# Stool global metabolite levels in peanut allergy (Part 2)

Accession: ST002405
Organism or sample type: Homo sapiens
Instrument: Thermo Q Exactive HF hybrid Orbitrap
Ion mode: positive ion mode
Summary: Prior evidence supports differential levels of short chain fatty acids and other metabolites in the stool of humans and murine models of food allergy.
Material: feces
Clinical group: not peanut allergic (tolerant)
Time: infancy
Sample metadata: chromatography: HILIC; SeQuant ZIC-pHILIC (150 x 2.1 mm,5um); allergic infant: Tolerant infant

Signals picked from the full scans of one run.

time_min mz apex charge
6.70 189.0873 7.2e5 -
6.70 157.5807 4.6e5 -
6.70 84.0451 2.8e5 -
6.70 197.5810 2.0e5 -
6.70 402.1895 1.9e5 -
6.70 183.0769 1.8e5 -
6.70 238.1192 1.5e5 -
6.70 326.1696 1.4e5 -
6.70 173.0928 1.3e5 -
6.70 234.0881 1.2e5 -
6.70 257.1486 1.2e5 -
6.73 345.1783 4.7e5 1
6.73 231.1163 3.8e5 -
6.73 120.0659 1.9e5 -
6.73 358.1587 1.7e5 -
6.73 129.0664 1.3e5 -
6.73 182.1026 1.2e5 -
6.73 246.0863 1.2e5 -
6.73 254.1224 1.2e5 -
6.76 350.1310 2.8e5 -
6.76 286.1381 2.5e5 -
6.76 555.2524 2.5e5 -
6.76 210.1248 1.8e5 -
6.76 132.1022 1.8e5 -
6.76 172.0802 1.8e5 -
6.76 314.1347 1.3e5 -
6.76 244.0963 1.3e5 -
6.76 354.2847 1.2e5 -
6.78 227.0402 6.3e5 -
6.78 350.1338 2.6e5 -
6.78 100.0401 2.1e5 -
6.78 277.1180 1.4e5 -
6.80 247.1075 4.5e5 -
6.80 232.1175 3.8e5 -
6.80 90.0556 3.4e5 -
6.80 220.1188 2.5e5 -
6.80 236.1140 1.9e5 -
6.80 175.1082 1.7e5 -
6.80 241.5916 1.4e5 -
6.80 387.2694 1.4e5 -
